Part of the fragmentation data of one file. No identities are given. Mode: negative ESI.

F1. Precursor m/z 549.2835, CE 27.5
**big peaks** 59.0137 121.0287 277.2172 549.2879
**mid-size peaks** 64.9295

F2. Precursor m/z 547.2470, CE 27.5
**big peaks** 59.0138 61.9882 251.2028 301.0799 340.1057 433.8975 523.8910

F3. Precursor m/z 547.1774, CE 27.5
**big peaks** 78.9591 193.9077 196.8949 547.1774
**mid-size peaks** 61.9884 99.9259 110.9854 115.9208 116.9286 167.0113 178.8843 179.8923 180.9001 194.9163 210.9098 279.2325 379.2857 529.1654

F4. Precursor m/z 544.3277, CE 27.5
**big peaks** 61.9883

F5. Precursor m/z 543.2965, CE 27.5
**big peaks** 59.0138

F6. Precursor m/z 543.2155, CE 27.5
**big peaks** 61.9883 78.9594
**mid-size peaks** 71.0769 76.9309 87.9636 117.0922 152.9957 267.2321 336.0336 468.9789 487.7455

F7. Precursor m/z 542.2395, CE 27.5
**big peaks** 61.9883

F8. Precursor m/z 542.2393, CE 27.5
**big peaks** 61.9883

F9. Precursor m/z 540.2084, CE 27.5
**big peaks** 147.0451 164.0715 165.0556
**mid-size peaks** 72.0091 149.0243 150.0322 164.0483 195.0661 327.1080
**small peaks** 78.9590

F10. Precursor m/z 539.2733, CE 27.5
**big peaks** 279.2328 476.2790
**mid-size peaks** 61.9882 62.0526 180.8102 206.2155 280.2357 449.1264 489.0468 507.3198

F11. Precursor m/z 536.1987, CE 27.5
**big peaks** 61.9883
**mid-size peaks** 59.0138

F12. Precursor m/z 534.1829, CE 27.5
**big peaks** 61.9883

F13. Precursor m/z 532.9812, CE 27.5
**big peaks** 59.0138 217.0028 374.9920
**mid-size peaks** 61.9883 174.9924

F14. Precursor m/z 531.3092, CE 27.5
**big peaks** 69.2093
**mid-size peaks** 61.9882 66.7050 69.4749 69.4857 71.7599 136.8785 347.4369

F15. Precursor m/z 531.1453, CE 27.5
**big peaks** 196.8947
**mid-size peaks** 78.9590 178.8842 180.9001 531.1454
**small peaks** 179.8926

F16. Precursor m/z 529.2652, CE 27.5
**big peaks** 88.9881 89.0244
**mid-size peaks** 60.9931

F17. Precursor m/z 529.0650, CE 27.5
**big peaks** 96.9601
**mid-size peaks** 59.0138 191.0561
**small peaks** 431.0984

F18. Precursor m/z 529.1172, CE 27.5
**big peaks** 116.9286
**mid-size peaks** 99.9258 447.1320
**small peaks** 61.9882

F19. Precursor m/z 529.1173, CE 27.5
**big peaks** 116.9286
**mid-size peaks** 99.9259
**small peaks** 61.9882 93.0343

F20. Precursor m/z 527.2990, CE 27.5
**big peaks** 55.6017 56.3315 59.3791 60.8627 64.5408 80.8459 81.1338 154.4127 214.2766 234.3235 249.4026 249.6306 250.2191 302.3669 527.3016

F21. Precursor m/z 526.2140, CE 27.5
**big peaks** 61.9883

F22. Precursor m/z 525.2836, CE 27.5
**big peaks** 61.9883 78.9591 253.2172 525.2844
**mid-size peaks** 59.0139 61.0354

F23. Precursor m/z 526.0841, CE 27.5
**big peaks** 271.0246 300.0273 463.0880
**mid-size peaks** 61.9883 151.0036 243.0294 255.0298 301.0348 464.0911
**small peaks** 178.9987

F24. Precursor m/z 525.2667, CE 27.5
**big peaks** 61.9883

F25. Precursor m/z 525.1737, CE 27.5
**big peaks** 61.9883 68.9957 112.9857
**mid-size peaks** 59.0137 78.9591 455.0547 456.0554

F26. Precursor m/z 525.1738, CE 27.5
**big peaks** 68.9958 112.9857
**mid-size peaks** 61.9883
**small peaks** 59.0138 456.0578

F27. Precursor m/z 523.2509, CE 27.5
**big peaks** 61.9883

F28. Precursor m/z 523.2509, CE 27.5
**big peaks** 61.9883

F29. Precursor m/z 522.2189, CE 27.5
**big peaks** 61.9883
**mid-size peaks** 59.0138 211.0610

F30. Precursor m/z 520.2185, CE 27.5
**big peaks** 61.9883
**mid-size peaks** 59.0137

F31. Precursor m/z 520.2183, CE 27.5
**big peaks** 61.9883
**mid-size peaks** 59.0139 164.8360

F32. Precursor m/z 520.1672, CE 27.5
**big peaks** 61.9883

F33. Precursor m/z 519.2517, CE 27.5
**big peaks** 57.0560 61.9881 62.0794 78.9593 123.0968 142.1357 146.9653 152.9957 168.8440 210.9623 250.2819

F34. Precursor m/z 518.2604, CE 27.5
**big peaks** 61.9883

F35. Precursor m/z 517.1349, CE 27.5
**big peaks** 284.0325 285.0401 517.1295
**mid-size peaks** 59.0146 148.0405 151.0035 256.0374 269.1294 295.1086 313.1190
**small peaks** 133.0296 161.0480 286.0442

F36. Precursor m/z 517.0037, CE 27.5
**big peaks** 59.0138 217.0029 374.9919
**mid-size peaks** 174.9924 201.0255 359.0146

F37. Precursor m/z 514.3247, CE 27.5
**big peaks** 61.9883

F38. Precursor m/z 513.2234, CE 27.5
**big peaks** 78.9591 152.9958 431.2199
**mid-size peaks** 96.9696

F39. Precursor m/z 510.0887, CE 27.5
**big peaks** 284.0326 285.0403 447.0929
**mid-size peaks** 61.9883 152.0116 167.0351 448.0974
**small peaks** 286.0444 328.0761

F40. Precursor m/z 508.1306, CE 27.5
**big peaks** 61.9883

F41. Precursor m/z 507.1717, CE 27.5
**big peaks** 88.9880 135.0452 179.0350
**mid-size peaks** 59.0138 60.9931

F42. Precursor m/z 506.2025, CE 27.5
**big peaks** 61.9883
**mid-size peaks** 59.0137

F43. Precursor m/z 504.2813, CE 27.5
**big peaks** 61.9883

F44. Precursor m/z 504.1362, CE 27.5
**big peaks** 61.9883
**mid-size peaks** 59.0138 163.0400 178.0636 193.0868
**small peaks** 71.0138 89.0244 149.0455 486.1868

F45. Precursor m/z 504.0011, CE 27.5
**big peaks** 61.9883 217.0030 219.9775
**mid-size peaks** 59.0138 174.9924 203.0229 204.0001 218.0064 360.0168 361.0132 361.9865
**small peaks** 202.0272

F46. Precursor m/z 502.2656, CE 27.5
**big peaks** 61.9883

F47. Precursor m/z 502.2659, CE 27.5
**big peaks** 61.9883

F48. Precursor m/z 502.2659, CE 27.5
**big peaks** 61.9883

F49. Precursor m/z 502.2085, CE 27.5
**big peaks** 211.0249 239.0199
**mid-size peaks** 59.0139 164.9830 168.0065 180.9779 502.2064
**small peaks** 140.0116 172.0015 183.0298

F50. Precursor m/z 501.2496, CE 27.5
**big peaks** 59.0138
**small peaks** 69.8735

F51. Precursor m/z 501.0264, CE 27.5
**big peaks** 59.0138 201.0254 217.0028 359.0144
**mid-size peaks** 174.9923
**small peaks** 360.0168

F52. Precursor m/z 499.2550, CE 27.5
**big peaks** 59.0138

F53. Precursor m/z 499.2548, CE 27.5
**big peaks** 59.0138

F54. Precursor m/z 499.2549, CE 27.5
**big peaks** 59.0138

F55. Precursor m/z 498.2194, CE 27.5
**big peaks** 61.9883

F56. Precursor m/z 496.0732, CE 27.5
**big peaks** 61.9883 271.0245 300.0274 433.0770
**mid-size peaks** 151.0034 243.0297 255.0296 301.0341 434.0816

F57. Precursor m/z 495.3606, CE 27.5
**big peaks** 61.9881 74.0059 267.8778 278.0338

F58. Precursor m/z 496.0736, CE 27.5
**big peaks** 61.9883 271.0247 300.0275 301.0351 433.0776
**mid-size peaks** 59.0138 151.0038 243.0303 255.0295 434.0812
**small peaks** 178.9984 199.1127 315.1609

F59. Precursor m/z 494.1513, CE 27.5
**big peaks** 61.9883

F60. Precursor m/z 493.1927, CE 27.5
**big peaks** 59.0138 71.0138 89.0245 309.0827 493.1909
**mid-size peaks** 61.9883 69.0345 73.0296 75.0087 85.0295 101.0245 113.0245 119.0350 129.0195 139.1129 155.1080 179.0560 183.1025

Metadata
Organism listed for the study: Zanthoxylum armatum
MS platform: Q Exactive
Data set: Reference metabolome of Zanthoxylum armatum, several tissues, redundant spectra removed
